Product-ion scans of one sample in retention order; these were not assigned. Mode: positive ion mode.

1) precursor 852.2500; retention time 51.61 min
strong (>30%): 184.0734
medium (5-30%): 91.8957 100.0113 134.9202 206.8285 291.2022 302.0119 303.9881 304.0066 426.0208 468.4308 478.3256 532.6133 556.6663 610.0107
weak (<5%): 105.9999

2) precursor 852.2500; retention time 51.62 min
strong (>30%): 817.1971 834.6879
medium (5-30%): 355.1156 356.1110 357.0839 371.1342 445.1872 476.4133 478.4161 505.1891 521.3293 536.3499 579.2496 667.6299 792.6580 793.6063 816.1715 833.7770

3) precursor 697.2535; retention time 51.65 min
strong (>30%): 573.4889
medium (5-30%): 551.5045 571.5312 572.4815 599.6324 638.4792 679.4915
weak (<5%): 184.0911 311.2921

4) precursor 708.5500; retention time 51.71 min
strong (>30%): 184.0736
medium (5-30%): 125.0001 185.0773 186.0780

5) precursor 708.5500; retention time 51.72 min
strong (>30%): 183.9642 184.9503
medium (5-30%): 185.9508

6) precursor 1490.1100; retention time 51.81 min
strong (>30%): 732.5750 758.6274
medium (5-30%): 706.6099 707.6705 708.6658 746.5865 772.5950 782.5874 783.6710 784.6731 915.7251 1431.1405
weak (<5%): 757.5979 941.7179

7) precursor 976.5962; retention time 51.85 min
strong (>30%): 348.1936 354.0245 720.4835 804.6340 860.5695 917.8015 958.5850 967.3075
medium (5-30%): 412.4246 680.4628 724.4777 811.5580 827.7592 834.4462 846.7831 847.8184 872.9442 902.7626

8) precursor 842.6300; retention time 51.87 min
strong (>30%): 657.6381 784.7104
medium (5-30%): 184.0884 655.6699 656.6771 783.6184 824.7020
weak (<5%): 658.4015 659.5004 782.6129 825.7015

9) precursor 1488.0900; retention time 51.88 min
strong (>30%): 706.5887 782.6597
medium (5-30%): 720.5947 732.5942 754.6326 755.5994 756.6132 783.6774 796.6139 965.6790 966.6674 1429.1649
weak (<5%): 696.5119 705.6906 889.6166

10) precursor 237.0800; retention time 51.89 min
strong (>30%): 116.9684 195.0363
medium (5-30%): 134.9789
weak (<5%): 237.0819

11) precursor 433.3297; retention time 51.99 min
strong (>30%): 127.0414 141.0708 275.0753 289.0479 320.9410 322.9307
medium (5-30%): 85.1188 148.9401 293.1542 307.1799 319.0070 345.0753 415.3760
weak (<5%): 208.9813 211.0073 322.0021 323.9514 416.3604

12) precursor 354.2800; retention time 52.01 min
strong (>30%): 103.0168 175.0135 337.2008
medium (5-30%): 266.9464 336.4053

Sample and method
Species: Mus musculus
Mass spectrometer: LTQ Orbitrap Velos
Material: lung
Time: 2 days
Method: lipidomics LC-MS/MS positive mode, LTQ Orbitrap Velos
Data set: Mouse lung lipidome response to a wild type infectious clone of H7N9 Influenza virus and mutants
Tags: omics, lipidomics, H7N9
Repository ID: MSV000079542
